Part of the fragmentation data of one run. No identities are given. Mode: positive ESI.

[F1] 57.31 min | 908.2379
| m/z | rel. int. |
|---|---|
| 355.070 | 100 |
| 359.029 | 41 |
| 285.010 | 36 |
| 299.062 | 32 |
| 341.018 | 28 |
| 281.051 | 24 |
| 305.981 | 17 |
| 225.043 | 14 |
| 223.064 | 13 |
| 149.045 | 12 |
| 429.089 | 11 |
| 184.073 | 7 |
| 267.000 | 7 |
| 371.101 | 6 |
| 415.037 | 5 |
| 502.330 | 3 |

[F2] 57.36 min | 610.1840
| m/z | rel. int. |
|---|---|
| 355.070 | 100 |
| 285.010 | 31 |
| 221.085 | 28 |
| 299.062 | 21 |
| 149.045 | 17 |
| 281.052 | 15 |
| 239.095 | 14 |
| 400.985 | 11 |
| 415.037 | 10 |
| 418.996 | 7 |
| 344.977 | 5 |
| 266.999 | 4 |
| 167.055 | 3 |

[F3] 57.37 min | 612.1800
| m/z | rel. int. |
|---|---|
| 357.068 | 100 |
| 355.070 | 67 |
| 356.071 | 42 |
| 221.085 | 32 |
| 285.010 | 27 |
| 149.045 | 24 |
| 287.007 | 21 |
| 299.062 | 18 |
| 301.059 | 15 |
| 239.095 | 15 |
| 281.052 | 14 |
| 223.081 | 13 |
| 402.984 | 13 |
| 286.011 | 11 |
| 417.036 | 11 |
| 283.049 | 10 |
| 222.085 | 10 |
| 420.993 | 9 |

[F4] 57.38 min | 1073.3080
| m/z | rel. int. |
|---|---|
| 1039.275 | 100 |
| 355.018 | 30 |
| 1038.369 | 18 |
| 429.146 | 17 |
| 357.095 | 13 |
| 430.118 | 13 |
| 280.983 | 12 |
| 503.084 | 11 |
| 505.122 | 11 |
| 431.089 | 10 |
| 504.103 | 10 |
| 371.100 | 9 |
| 341.007 | 8 |
| 445.165 | 8 |
| 356.069 | 8 |
| 282.979 | 6 |
| 267.018 | 5 |
| 447.213 | 5 |

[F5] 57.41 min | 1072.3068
| m/z | rel. int. |
|---|---|
| 1038.277 | 100 |
| 355.123 | 40 |
| 356.078 | 24 |
| 430.115 | 18 |
| 504.098 | 16 |
| 281.053 | 15 |
| 429.137 | 13 |
| 1037.612 | 12 |
| 340.995 | 11 |
| 503.128 | 10 |
| 266.988 | 8 |
| 371.167 | 6 |
| 446.135 | 5 |
| 445.048 | 4 |
| 324.980 | 4 |
| 577.026 | 4 |
| 578.156 | 4 |
| 1022.167 | 4 |

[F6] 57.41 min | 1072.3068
| m/z | rel. int. |
|---|---|
| 1037.244 | 100 |
| 355.086 | 45 |
| 429.088 | 28 |
| 503.116 | 25 |
| 281.059 | 18 |
| 1036.219 | 17 |
| 371.179 | 17 |
| 341.048 | 12 |
| 577.177 | 9 |
| 1021.114 | 7 |
| 445.158 | 7 |
| 267.016 | 6 |
| 251.055 | 4 |
| 799.031 | 3 |
| 325.025 | 3 |

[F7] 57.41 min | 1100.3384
| m/z | rel. int. |
|---|---|
| 355.028 | 100 |
| 429.093 | 70 |
| 430.226 | 57 |
| 356.135 | 54 |
| 1038.365 | 47 |
| 281.113 | 34 |
| 504.176 | 32 |
| 503.214 | 32 |
| 371.128 | 22 |
| 342.047 | 21 |
| 446.239 | 18 |
| 340.955 | 16 |
| 282.056 | 15 |
| 372.190 | 12 |
| 445.170 | 12 |
| 1037.393 | 11 |
| 295.040 | 10 |
| 498.397 | 9 |

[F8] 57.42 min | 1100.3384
| m/z | rel. int. |
|---|---|
| 355.095 | 100 |
| 429.142 | 58 |
| 503.201 | 47 |
| 1037.430 | 36 |
| 371.087 | 30 |
| 445.241 | 28 |
| 341.041 | 24 |
| 281.041 | 21 |
| 266.970 | 14 |
| 577.247 | 12 |
| 519.245 | 8 |
| 1036.428 | 7 |
| 251.009 | 6 |
| 281.899 | 4 |
| 355.839 | 4 |
| 815.340 | 3 |

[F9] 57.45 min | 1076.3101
| m/z | rel. int. |
|---|---|
| 1041.432 | 100 |
| 1040.733 | 28 |
| 357.130 | 27 |
| 355.255 | 26 |
| 1039.675 | 15 |
| 356.136 | 14 |
| 431.182 | 14 |
| 281.121 | 12 |
| 429.104 | 12 |
| 505.228 | 12 |
| 358.072 | 10 |
| 371.244 | 9 |
| 506.269 | 9 |
| 373.188 | 9 |
| 1025.284 | 7 |
| 579.165 | 6 |
| 374.178 | 6 |
| 342.140 | 5 |

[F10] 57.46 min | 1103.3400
| m/z | rel. int. |
|---|---|
| 355.128 | 100 |
| 1040.296 | 76 |
| 357.026 | 41 |
| 429.219 | 36 |
| 430.141 | 35 |
| 505.438 | 32 |
| 281.109 | 30 |
| 1039.356 | 30 |
| 356.206 | 28 |
| 503.064 | 26 |
| 446.123 | 23 |
| 504.167 | 22 |
| 283.029 | 22 |
| 372.054 | 21 |
| 506.210 | 20 |
| 447.270 | 17 |
| 358.117 | 16 |
| 371.161 | 16 |

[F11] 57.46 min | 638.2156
| m/z | rel. int. |
|---|---|
| 581.325 | 100 |
| 429.183 | 84 |
| 519.208 | 67 |
| 620.563 | 65 |
| 309.381 | 63 |
| 355.054 | 57 |
| 621.268 | 54 |
| 582.344 | 46 |
| 592.643 | 39 |
| 283.194 | 30 |
| 575.665 | 30 |
| 305.346 | 26 |
| 619.676 | 23 |
| 593.358 | 23 |
| 311.367 | 23 |
| 518.177 | 22 |
| 284.191 | 18 |
| 415.233 | 16 |

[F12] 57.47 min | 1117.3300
| m/z | rel. int. |
|---|---|
| 612.686 | 100 |
| 631.827 | 95 |
| 630.701 | 82 |
| 955.744 | 46 |
| 264.264 | 43 |
| 954.814 | 39 |
| 1099.916 | 34 |
| 1053.219 | 20 |
| 615.720 | 19 |
| 1071.936 | 18 |
| 792.894 | 17 |
| 880.852 | 16 |
| 613.637 | 15 |
| 445.245 | 14 |
| 1062.099 | 14 |
| 774.860 | 13 |
| 850.736 | 13 |
| 600.722 | 10 |

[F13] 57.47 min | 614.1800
| m/z | rel. int. |
|---|---|
| 357.068 | 100 |
| 359.066 | 63 |
| 287.007 | 48 |
| 358.068 | 44 |
| 221.084 | 30 |
| 223.081 | 30 |
| 149.045 | 27 |
| 356.071 | 27 |
| 301.059 | 26 |
| 285.010 | 21 |
| 355.070 | 20 |
| 286.011 | 20 |
| 283.048 | 17 |
| 151.042 | 15 |
| 404.980 | 14 |
| 288.007 | 14 |
| 241.092 | 13 |
| 402.983 | 13 |

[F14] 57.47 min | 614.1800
| m/z | rel. int. |
|---|---|
| 357.096 | 100 |
| 359.093 | 64 |
| 358.068 | 51 |
| 356.095 | 26 |
| 355.109 | 19 |
| 581.236 | 11 |
| 373.119 | 7 |
| 597.075 | 7 |
| 283.081 | 5 |
| 375.162 | 5 |
| 223.046 | 4 |

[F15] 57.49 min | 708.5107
| m/z | rel. int. |
|---|---|
| 551.329 | 100 |
| 607.392 | 68 |
| 495.266 | 60 |
| 663.454 | 16 |
| 184.073 | 4 |
| 439.203 | 4 |

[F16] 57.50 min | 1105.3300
| m/z | rel. int. |
|---|---|
| 506.280 | 100 |
| 357.097 | 59 |
| 355.068 | 58 |
| 358.082 | 56 |
| 431.164 | 45 |
| 432.154 | 45 |
| 1042.189 | 40 |
| 430.134 | 38 |
| 371.258 | 32 |
| 447.199 | 24 |
| 344.245 | 24 |
| 281.105 | 22 |
| 283.078 | 21 |
| 360.075 | 20 |
| 618.900 | 19 |
| 507.171 | 18 |
| 356.130 | 18 |
| 508.236 | 18 |

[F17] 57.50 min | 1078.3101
| m/z | rel. int. |
|---|---|
| 495.267 | 100 |
| 860.377 | 96 |
| 126.934 | 90 |
| 627.157 | 86 |
| 894.914 | 84 |
| 547.295 | 82 |
| 748.581 | 77 |
| 674.317 | 77 |
| 118.992 | 75 |
| 116.072 | 74 |
| 131.985 | 69 |
| 477.851 | 68 |

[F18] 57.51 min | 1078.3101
| m/z | rel. int. |
|---|---|
| 1078.322 | 100 |
| 1043.267 | 7 |
| 1042.405 | 2 |
| 357.097 | 1 |
| 431.124 | 1 |
| 507.154 | 1 |
| 358.160 | 1 |
| 355.194 | 1 |
| 432.113 | 1 |
| 359.145 | 1 |
| 356.114 | 1 |
| 283.040 | 1 |

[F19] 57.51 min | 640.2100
| m/z | rel. int. |
|---|---|
| 622.762 | 100 |
| 623.408 | 94 |
| 621.829 | 89 |
| 307.302 | 67 |
| 283.303 | 67 |
| 521.141 | 63 |
| 289.294 | 62 |
| 431.254 | 43 |
| 563.112 | 38 |
| 355.046 | 37 |
| 308.310 | 26 |
| 583.296 | 25 |
| 284.255 | 24 |
| 505.126 | 22 |
| 327.292 | 20 |
| 430.218 | 19 |
| 564.600 | 18 |
| 356.109 | 17 |

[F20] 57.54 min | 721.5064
| m/z | rel. int. |
|---|---|
| 184.073 | 100 |
| 185.077 | 33 |
| 186.078 | 31 |
| 187.082 | 4 |

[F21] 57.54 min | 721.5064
| m/z | rel. int. |
|---|---|
| 184.021 | 100 |
| 185.039 | 50 |
| 186.030 | 32 |
| 663.569 | 32 |
| 705.687 | 10 |
| 704.757 | 8 |
| 187.071 | 6 |
| 480.460 | 5 |
| 607.491 | 5 |
| 482.402 | 5 |
| 703.789 | 4 |
| 677.632 | 4 |
| 481.383 | 4 |
| 364.306 | 4 |
| 479.452 | 4 |
| 679.652 | 3 |
| 659.607 | 3 |
| 483.459 | 3 |

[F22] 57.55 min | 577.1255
| m/z | rel. int. |
|---|---|
| 264.200 | 100 |
| 558.572 | 92 |
| 355.035 | 60 |
| 559.626 | 56 |
| 221.005 | 50 |
| 414.986 | 48 |
| 265.203 | 43 |
| 281.039 | 40 |
| 489.019 | 24 |
| 282.261 | 15 |
| 546.676 | 9 |
| 239.168 | 8 |
| 560.587 | 7 |
| 547.656 | 6 |
| 312.315 | 5 |
| 321.296 | 4 |
| 135.132 | 4 |
| 532.353 | 3 |

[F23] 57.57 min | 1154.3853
| m/z | rel. int. |
|---|---|
| 1138.066 | 100 |
| 667.929 | 92 |
| 1119.047 | 92 |
| 909.820 | 86 |
| 1099.167 | 72 |
| 355.094 | 70 |
| 841.616 | 66 |
| 782.896 | 64 |
| 819.763 | 59 |
| 618.775 | 56 |
| 937.025 | 56 |
| 994.104 | 51 |
| 1120.068 | 51 |
| 903.870 | 50 |
| 1091.987 | 50 |
| 1063.947 | 49 |
| 430.271 | 41 |
| 781.757 | 39 |

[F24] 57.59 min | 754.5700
| m/z | rel. int. |
|---|---|
| 393.336 | 100 |
| 613.596 | 86 |
| 394.333 | 64 |
| 392.338 | 63 |
| 736.616 | 34 |
| 362.314 | 25 |
| 363.311 | 17 |
| 361.305 | 15 |
| 365.293 | 10 |
| 364.275 | 8 |
| 366.288 | 6 |
| 390.415 | 6 |
| 695.516 | 4 |
| 391.442 | 4 |

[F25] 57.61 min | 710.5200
| m/z | rel. int. |
|---|---|
| 553.335 | 100 |
| 609.398 | 80 |
| 552.332 | 58 |
| 497.272 | 48 |
| 496.269 | 41 |
| 292.300 | 34 |
| 608.394 | 24 |
| 665.461 | 23 |
| 266.284 | 12 |
| 495.266 | 10 |
| 551.330 | 7 |

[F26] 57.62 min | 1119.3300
| m/z | rel. int. |
|---|---|
| 631.830 | 100 |
| 1101.013 | 83 |
| 632.690 | 52 |
| 1103.215 | 46 |
| 956.982 | 36 |
| 1104.292 | 33 |
| 1013.186 | 33 |
| 835.755 | 31 |
| 897.920 | 29 |
| 1022.922 | 28 |
| 992.068 | 25 |
| 613.627 | 23 |
| 1102.362 | 23 |
| 746.706 | 21 |
| 751.588 | 20 |
| 1030.971 | 19 |
| 793.677 | 19 |
| 754.063 | 17 |

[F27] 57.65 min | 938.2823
| m/z | rel. int. |
|---|---|
| 890.312 | 100 |
| 430.208 | 76 |
| 904.348 | 72 |
| 429.102 | 55 |
| 355.138 | 48 |
| 889.325 | 36 |
| 922.012 | 29 |
| 651.951 | 28 |
| 341.064 | 26 |
| 879.359 | 25 |
| 356.042 | 21 |
| 504.147 | 21 |
| 651.091 | 19 |
| 281.082 | 18 |
| 923.918 | 18 |
| 416.054 | 16 |
| 371.199 | 15 |
| 667.205 | 11 |

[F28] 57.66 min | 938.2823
| m/z | rel. int. |
|---|---|
| 429.067 | 100 |
| 903.349 | 69 |
| 355.114 | 51 |
| 889.375 | 42 |
| 503.277 | 31 |
| 888.762 | 26 |
| 341.095 | 24 |
| 651.009 | 18 |
| 878.836 | 18 |
| 445.262 | 16 |
| 920.635 | 14 |
| 919.780 | 12 |
| 577.174 | 11 |
| 921.505 | 7 |
| 771.667 | 7 |
| 825.751 | 7 |
| 281.099 | 7 |
| 836.551 | 7 |

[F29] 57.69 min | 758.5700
| m/z | rel. int. |
|---|---|
| 184.006 | 100 |
| 698.547 | 53 |
| 617.590 | 40 |
| 699.530 | 29 |
| 294.268 | 7 |
| 697.526 | 7 |
| 574.597 | 6 |
| 740.707 | 4 |
| 575.636 | 3 |

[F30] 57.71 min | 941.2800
| m/z | rel. int. |
|---|---|
| 892.291 | 100 |
| 430.149 | 35 |
| 599.550 | 29 |
| 432.109 | 28 |
| 891.296 | 25 |
| 431.224 | 24 |
| 507.021 | 21 |
| 616.728 | 20 |
| 429.141 | 18 |
| 923.971 | 17 |
| 355.139 | 17 |
| 357.186 | 16 |
| 448.182 | 16 |
| 922.978 | 16 |
| 340.987 | 15 |
| 555.601 | 14 |
| 503.148 | 13 |
| 446.281 | 12 |

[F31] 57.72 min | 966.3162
| m/z | rel. int. |
|---|---|
| 429.067 | 100 |
| 355.078 | 52 |
| 889.087 | 29 |
| 903.311 | 20 |
| 341.035 | 15 |
| 445.210 | 14 |
| 503.141 | 11 |
| 371.041 | 11 |
| 577.240 | 11 |
| 281.059 | 9 |
| 266.994 | 7 |
| 519.162 | 5 |
| 651.223 | 5 |

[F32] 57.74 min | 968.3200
| m/z | rel. int. |
|---|---|
| 891.202 | 100 |
| 431.278 | 70 |
| 429.067 | 65 |
| 905.399 | 63 |
| 371.244 | 57 |
| 357.219 | 48 |
| 356.141 | 47 |
| 430.209 | 45 |
| 447.267 | 44 |
| 341.071 | 44 |
| 355.035 | 42 |
| 890.167 | 30 |
| 652.204 | 27 |
| 951.073 | 27 |
| 782.778 | 22 |
| 373.182 | 18 |
| 579.205 | 17 |
| 342.113 | 17 |

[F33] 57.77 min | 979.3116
| m/z | rel. int. |
|---|---|
| 961.787 | 100 |
| 961.039 | 57 |
| 949.285 | 45 |
| 598.524 | 43 |
| 899.888 | 43 |
| 871.193 | 42 |
| 903.848 | 40 |
| 713.721 | 39 |
| 402.144 | 35 |
| 913.050 | 31 |
| 635.871 | 29 |
| 282.054 | 28 |
| 919.693 | 27 |
| 565.254 | 27 |
| 701.678 | 27 |
| 572.631 | 27 |
| 935.800 | 27 |
| 866.801 | 26 |

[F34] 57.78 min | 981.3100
| m/z | rel. int. |
|---|---|
| 963.811 | 100 |
| 355.296 | 76 |
| 377.131 | 74 |
| 763.603 | 70 |
| 734.865 | 66 |
| 935.200 | 66 |
| 657.615 | 56 |
| 293.013 | 53 |
| 623.705 | 52 |
| 808.780 | 52 |
| 363.338 | 50 |
| 775.537 | 48 |
| 662.441 | 47 |
| 263.191 | 44 |
| 804.039 | 43 |
| 905.618 | 40 |
| 235.169 | 39 |
| 447.386 | 35 |

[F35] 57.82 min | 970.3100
| m/z | rel. int. |
|---|---|
| 431.139 | 100 |
| 430.125 | 62 |
| 893.149 | 36 |
| 429.212 | 33 |
| 433.352 | 31 |
| 907.391 | 30 |
| 357.047 | 26 |
| 356.091 | 26 |
| 951.890 | 25 |
| 358.182 | 22 |
| 952.844 | 19 |
| 374.135 | 18 |
| 355.048 | 18 |
| 494.340 | 15 |
| 340.973 | 14 |
| 359.101 | 13 |
| 484.419 | 13 |
| 656.396 | 13 |

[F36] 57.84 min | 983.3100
| m/z | rel. int. |
|---|---|
| 923.170 | 100 |
| 965.978 | 93 |
| 965.077 | 72 |
| 430.272 | 63 |
| 742.555 | 62 |
| 283.081 | 60 |
| 947.858 | 57 |
| 603.449 | 56 |
| 658.433 | 50 |
| 895.011 | 47 |
| 770.711 | 41 |
| 858.811 | 40 |
| 837.858 | 37 |
| 645.595 | 37 |
| 332.187 | 37 |
| 504.264 | 37 |
| 429.374 | 36 |
| 809.394 | 35 |

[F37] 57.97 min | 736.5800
| m/z | rel. int. |
|---|---|
| 184.073 | 100 |
| 185.077 | 25 |
| 186.078 | 11 |

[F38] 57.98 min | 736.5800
| m/z | rel. int. |
|---|---|
| 183.992 | 100 |
| 184.979 | 29 |
| 185.987 | 11 |
| 736.588 | 4 |

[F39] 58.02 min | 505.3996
| m/z | rel. int. |
|---|---|
| 487.464 | 100 |
| 460.333 | 32 |
| 488.342 | 28 |
| 281.007 | 21 |
| 283.122 | 14 |
| 489.207 | 14 |
| 446.428 | 14 |
| 447.375 | 11 |
| 445.448 | 9 |
| 193.143 | 8 |
| 361.374 | 7 |
| 282.218 | 7 |
| 406.241 | 7 |
| 463.514 | 7 |
| 418.443 | 7 |
| 333.390 | 6 |
| 424.266 | 6 |
| 331.262 | 6 |

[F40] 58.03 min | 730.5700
| m/z | rel. int. |
|---|---|
| 589.629 | 100 |
| 392.316 | 30 |
| 393.331 | 27 |
| 391.336 | 22 |
| 712.593 | 19 |
| 394.333 | 15 |
| 390.327 | 14 |
| 365.315 | 12 |
| 366.311 | 10 |
| 364.295 | 9 |
| 338.302 | 7 |
| 339.309 | 7 |
| 340.331 | 5 |
| 337.304 | 4 |
| 184.035 | 4 |
| 367.342 | 3 |

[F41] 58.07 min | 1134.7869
| m/z | rel. int. |
|---|---|
| 1116.838 | 100 |
| 630.706 | 30 |
| 972.866 | 12 |
| 954.870 | 5 |
| 1117.609 | 5 |
| 792.684 | 5 |
| 971.851 | 4 |
| 648.728 | 4 |

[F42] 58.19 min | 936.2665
| m/z | rel. int. |
|---|---|
| 371.140 | 100 |
| 445.126 | 75 |
| 355.137 | 69 |
| 918.621 | 49 |
| 917.671 | 42 |
| 429.169 | 42 |
| 281.037 | 32 |
| 877.598 | 32 |
| 341.109 | 32 |
| 876.568 | 24 |
| 267.014 | 21 |
| 900.654 | 17 |
| 311.279 | 14 |
| 445.983 | 14 |
| 283.329 | 13 |
| 833.715 | 12 |
| 478.381 | 12 |
| 503.142 | 12 |

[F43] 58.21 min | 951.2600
| m/z | rel. int. |
|---|---|
| 933.983 | 100 |
| 933.059 | 83 |
| 862.391 | 28 |
| 501.307 | 28 |
| 500.208 | 27 |
| 893.918 | 26 |
| 854.989 | 25 |
| 891.398 | 25 |
| 908.799 | 24 |
| 810.016 | 22 |
| 877.713 | 21 |
| 856.564 | 21 |
| 887.731 | 20 |
| 599.704 | 19 |
| 573.725 | 18 |
| 770.450 | 18 |
| 563.545 | 18 |
| 637.342 | 17 |

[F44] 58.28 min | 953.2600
| m/z | rel. int. |
|---|---|
| 934.922 | 100 |
| 935.859 | 73 |
| 894.806 | 64 |
| 834.747 | 56 |
| 770.837 | 55 |
| 319.214 | 53 |
| 619.620 | 49 |
| 778.121 | 43 |
| 617.745 | 40 |
| 872.721 | 39 |
| 446.297 | 37 |
| 821.448 | 36 |
| 349.307 | 34 |
| 549.281 | 32 |
| 689.684 | 32 |
| 896.670 | 30 |
| 385.219 | 30 |
| 851.781 | 30 |

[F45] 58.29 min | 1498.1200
| m/z | rel. int. |
|---|---|
| 764.587 | 100 |
| 762.706 | 100 |
| 735.583 | 66 |
| 736.671 | 62 |
| 763.900 | 62 |
| 734.612 | 47 |
| 605.540 | 45 |
| 737.645 | 40 |
| 750.772 | 40 |
| 796.656 | 35 |
| 748.964 | 35 |
| 761.609 | 35 |
| 749.695 | 31 |
| 722.698 | 30 |
| 756.582 | 24 |
| 780.627 | 23 |
| 832.512 | 19 |
| 777.515 | 18 |

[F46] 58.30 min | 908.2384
| m/z | rel. int. |
|---|---|
| 355.070 | 100 |
| 359.029 | 41 |
| 285.010 | 41 |
| 299.062 | 33 |
| 341.018 | 30 |
| 281.051 | 26 |
| 223.063 | 16 |
| 149.045 | 11 |
| 225.043 | 10 |
| 429.088 | 9 |
| 267.000 | 7 |
| 371.100 | 4 |
| 415.033 | 4 |
| 167.056 | 4 |

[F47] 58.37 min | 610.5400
| m/z | rel. int. |
|---|---|
| 355.070 | 100 |
| 221.085 | 23 |
| 285.010 | 18 |
| 299.062 | 16 |
| 281.052 | 12 |
| 149.045 | 12 |
| 239.095 | 11 |
| 415.037 | 11 |
| 400.986 | 9 |
| 283.264 | 9 |
| 418.998 | 4 |
| 337.273 | 4 |
| 313.275 | 4 |
| 344.976 | 3 |

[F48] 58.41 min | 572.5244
| m/z | rel. int. |
|---|---|
| 555.437 | 100 |
| 537.516 | 55 |
| 554.620 | 49 |
| 299.199 | 38 |
| 313.267 | 26 |
| 491.461 | 9 |
| 527.398 | 9 |
| 509.441 | 6 |
| 302.195 | 6 |
| 514.329 | 6 |
| 383.237 | 5 |
| 553.692 | 5 |
| 556.191 | 5 |
| 512.301 | 4 |
| 475.184 | 4 |
| 449.334 | 4 |
| 311.238 | 4 |
| 442.158 | 4 |

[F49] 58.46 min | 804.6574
| m/z | rel. int. |
|---|---|
| 184.073 | 100 |
| 413.305 | 11 |
| 415.321 | 8 |
| 185.077 | 8 |
| 389.306 | 8 |
| 621.486 | 8 |
| 387.289 | 7 |
| 95.086 | 5 |
| 392.293 | 5 |
| 93.070 | 4 |
| 605.549 | 4 |
| 146.982 | 4 |
| 294.315 | 4 |
| 121.101 | 4 |
| 119.086 | 4 |
| 91.055 | 4 |

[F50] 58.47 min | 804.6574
| m/z | rel. int. |
|---|---|
| 392.326 | 100 |
| 746.634 | 81 |
| 390.297 | 62 |
| 786.635 | 51 |
| 745.595 | 41 |
| 413.327 | 40 |
| 418.333 | 40 |
| 416.319 | 36 |
| 663.623 | 36 |
| 415.345 | 24 |
| 444.347 | 23 |
| 184.020 | 22 |
| 605.597 | 20 |
| 761.561 | 14 |
| 619.706 | 13 |
| 387.327 | 13 |
| 389.343 | 12 |
| 760.689 | 7 |

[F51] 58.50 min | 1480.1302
| m/z | rel. int. |
|---|---|
| 746.641 | 100 |
| 747.660 | 97 |
| 735.630 | 61 |
| 734.635 | 60 |
| 721.666 | 53 |
| 720.631 | 51 |
| 761.643 | 41 |
| 760.683 | 37 |
| 748.648 | 17 |
| 904.709 | 16 |
| 749.643 | 14 |
| 1422.203 | 12 |
| 762.646 | 12 |
| 719.603 | 11 |
| 722.704 | 11 |
| 918.791 | 11 |
| 905.718 | 10 |
| 917.687 | 8 |

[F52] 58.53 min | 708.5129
| m/z | rel. int. |
|---|---|
| 551.329 | 100 |
| 607.392 | 68 |
| 495.267 | 62 |
| 663.454 | 16 |
| 184.074 | 15 |
| 439.204 | 4 |
| 185.077 | 3 |

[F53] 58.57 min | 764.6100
| m/z | rel. int. |
|---|---|
| 183.983 | 100 |
| 184.956 | 24 |
| 584.662 | 10 |
| 185.953 | 8 |
| 262.180 | 5 |

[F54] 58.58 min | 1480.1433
| m/z | rel. int. |
|---|---|
| 746.693 | 100 |
| 734.646 | 68 |
| 720.656 | 43 |
| 760.698 | 38 |
| 762.673 | 27 |
| 718.655 | 23 |
| 721.661 | 20 |
| 904.725 | 17 |
| 903.745 | 16 |
| 748.653 | 16 |
| 759.730 | 12 |
| 917.654 | 9 |
| 1421.158 | 9 |
| 761.785 | 5 |
| 720.024 | 5 |
| 929.842 | 5 |
| 732.649 | 5 |
| 747.685 | 5 |

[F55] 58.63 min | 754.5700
| m/z | rel. int. |
|---|---|
| 392.326 | 100 |
| 613.597 | 96 |
| 364.281 | 92 |
| 391.366 | 40 |
| 736.638 | 36 |
| 363.340 | 30 |
| 393.301 | 26 |
| 390.316 | 20 |
| 365.300 | 13 |
| 394.327 | 12 |
| 695.531 | 8 |
| 362.341 | 6 |
| 388.307 | 4 |
| 614.335 | 4 |
| 361.342 | 4 |

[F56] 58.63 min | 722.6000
| m/z | rel. int. |
|---|---|
| 184.073 | 100 |
| 185.077 | 25 |
| 186.078 | 11 |
| 598.553 | 5 |

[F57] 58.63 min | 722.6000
| m/z | rel. int. |
|---|---|
| 184.050 | 100 |
| 185.045 | 30 |
| 598.633 | 29 |
| 186.015 | 15 |

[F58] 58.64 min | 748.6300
| m/z | rel. int. |
|---|---|
| 607.632 | 100 |
| 184.040 | 96 |
| 185.056 | 15 |
| 606.603 | 11 |
| 364.298 | 10 |
| 605.599 | 8 |
| 186.017 | 8 |
| 624.695 | 4 |
| 385.321 | 4 |
| 608.503 | 3 |

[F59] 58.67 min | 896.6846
| m/z | rel. int. |
|---|---|
| 711.682 | 100 |
| 838.674 | 77 |
| 878.723 | 46 |
| 837.686 | 42 |
| 836.719 | 32 |
| 702.589 | 24 |
| 879.730 | 16 |
| 314.237 | 15 |
| 785.759 | 12 |
| 612.156 | 11 |
| 756.652 | 9 |
| 809.662 | 9 |
| 833.678 | 9 |
| 629.620 | 8 |
| 852.698 | 8 |
| 808.957 | 8 |
| 825.776 | 8 |
| 490.431 | 8 |

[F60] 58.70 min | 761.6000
| m/z | rel. int. |
|---|---|
| 184.032 | 100 |
| 185.004 | 23 |
| 743.667 | 10 |
| 186.079 | 4 |

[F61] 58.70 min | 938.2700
| m/z | rel. int. |
|---|---|
| 920.431 | 100 |
| 878.650 | 62 |
| 445.181 | 62 |
| 372.291 | 62 |
| 371.184 | 56 |
| 373.145 | 42 |
| 356.135 | 40 |
| 355.090 | 32 |
| 446.203 | 31 |
| 343.042 | 31 |
| 431.128 | 29 |
| 357.096 | 29 |
| 447.135 | 27 |
| 921.120 | 27 |
| 283.089 | 26 |
| 430.184 | 23 |
| 850.874 | 23 |
| 281.086 | 22 |

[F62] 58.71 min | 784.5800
| m/z | rel. int. |
|---|---|
| 725.584 | 100 |
| 601.584 | 15 |
| 724.912 | 14 |
| 643.642 | 4 |
| 726.314 | 4 |
| 184.044 | 4 |

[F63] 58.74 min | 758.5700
| m/z | rel. int. |
|---|---|
| 184.000 | 100 |
| 698.538 | 56 |
| 699.501 | 34 |
| 617.533 | 15 |
| 574.617 | 7 |
| 697.523 | 5 |
| 502.920 | 5 |
| 281.007 | 4 |
| 575.493 | 3 |

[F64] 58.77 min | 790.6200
| m/z | rel. int. |
|---|---|
| 605.596 | 100 |
| 184.038 | 80 |
| 406.343 | 28 |
| 649.631 | 23 |
| 747.615 | 17 |
| 185.029 | 16 |
| 772.779 | 9 |
| 385.306 | 8 |
| 186.015 | 5 |
| 734.733 | 5 |
| 606.245 | 5 |
| 731.554 | 4 |

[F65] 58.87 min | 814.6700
| m/z | rel. int. |
|---|---|
| 184.073 | 100 |
| 185.077 | 24 |
| 186.078 | 13 |
| 125.000 | 4 |

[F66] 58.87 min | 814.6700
| m/z | rel. int. |
|---|---|
| 184.068 | 100 |
| 629.641 | 70 |
| 185.060 | 29 |
| 796.773 | 20 |
| 186.064 | 17 |
| 771.540 | 6 |
| 673.655 | 6 |
| 755.585 | 5 |
| 795.876 | 4 |
| 628.718 | 3 |
| 756.619 | 3 |
| 627.716 | 3 |

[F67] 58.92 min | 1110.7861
| m/z | rel. int. |
|---|---|
| 624.690 | 100 |
| 948.714 | 33 |
| 786.828 | 21 |
| 606.735 | 17 |
| 1092.974 | 9 |

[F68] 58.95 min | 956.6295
| m/z | rel. int. |
|---|---|
| 264.269 | 100 |
| 265.272 | 59 |
| 252.268 | 14 |
| 266.275 | 14 |
| 184.073 | 11 |
| 282.280 | 9 |
| 614.614 | 7 |
| 253.275 | 6 |
| 632.630 | 5 |
| 283.282 | 5 |
| 121.877 | 4 |
| 936.909 | 4 |
| 630.629 | 3 |
| 106.072 | 3 |
| 440.855 | 3 |
| 664.162 | 3 |
| 154.076 | 3 |
| 470.779 | 3 |

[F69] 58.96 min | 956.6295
| m/z | rel. int. |
|---|---|
| 614.757 | 100 |
| 632.699 | 77 |
| 631.695 | 58 |
| 613.721 | 48 |
| 264.257 | 30 |
| 630.712 | 25 |
| 265.294 | 22 |
| 794.848 | 22 |
| 612.750 | 17 |
| 938.820 | 17 |
| 616.709 | 14 |
| 615.759 | 14 |
| 810.753 | 12 |
| 602.631 | 8 |
| 896.959 | 7 |
| 266.331 | 7 |
| 920.800 | 6 |
| 867.664 | 5 |

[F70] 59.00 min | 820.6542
| m/z | rel. int. |
|---|---|
| 762.657 | 100 |
| 679.627 | 31 |
| 184.018 | 19 |
| 761.713 | 16 |
| 777.643 | 10 |
| 760.533 | 7 |
| 802.561 | 4 |
| 635.808 | 3 |

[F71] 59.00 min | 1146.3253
| m/z | rel. int. |
|---|---|
| 1112.434 | 100 |
| 1111.765 | 59 |
| 429.139 | 55 |
| 355.094 | 45 |
| 430.177 | 26 |
| 356.176 | 19 |
| 341.151 | 18 |
| 503.145 | 17 |
| 281.047 | 14 |
| 445.227 | 11 |
| 1110.554 | 11 |
| 504.180 | 11 |
| 372.184 | 10 |
| 1096.152 | 8 |
| 371.125 | 7 |
| 1113.157 | 6 |
| 342.068 | 5 |
| 446.335 | 5 |

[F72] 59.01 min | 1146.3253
| m/z | rel. int. |
|---|---|
| 1111.177 | 100 |
| 429.075 | 32 |
| 355.048 | 27 |
| 503.183 | 14 |
| 341.058 | 11 |
| 281.043 | 11 |
| 445.078 | 8 |
| 371.138 | 7 |
| 577.226 | 6 |
| 1094.984 | 4 |
| 266.933 | 4 |
| 325.049 | 4 |
| 1109.432 | 4 |
| 889.206 | 3 |

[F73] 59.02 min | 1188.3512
| m/z | rel. int. |
|---|---|
| 807.901 | 100 |
| 746.681 | 61 |
| 833.641 | 60 |
| 882.148 | 45 |
| 1170.878 | 41 |
| 1171.894 | 35 |
| 1045.689 | 34 |
| 1130.154 | 34 |
| 1019.339 | 31 |
| 1040.307 | 29 |
| 1080.985 | 28 |
| 577.817 | 27 |
| 762.530 | 25 |
| 1053.582 | 25 |
| 1036.899 | 24 |
| 538.319 | 23 |
| 908.738 | 23 |
| 751.667 | 23 |

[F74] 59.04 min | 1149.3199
| m/z | rel. int. |
|---|---|
| 1114.187 | 100 |
| 429.089 | 16 |
| 430.154 | 15 |
| 355.136 | 10 |
| 431.204 | 9 |
| 432.156 | 7 |
| 356.149 | 6 |
| 341.082 | 6 |
| 445.193 | 5 |
| 281.156 | 5 |
| 1112.568 | 5 |
| 357.151 | 4 |
| 342.134 | 4 |
| 1098.281 | 4 |
| 282.055 | 3 |
| 358.134 | 3 |
| 504.234 | 3 |

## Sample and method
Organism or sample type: Mus musculus
Instrument: LTQ Orbitrap Velos
Study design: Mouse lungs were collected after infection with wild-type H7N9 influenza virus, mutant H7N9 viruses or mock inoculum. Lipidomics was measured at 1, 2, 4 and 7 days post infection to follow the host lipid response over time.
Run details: method: lipidomics LC-MS/MS positive mode, LTQ Orbitrap Velos; material: lung; time: 4 days
Dataset: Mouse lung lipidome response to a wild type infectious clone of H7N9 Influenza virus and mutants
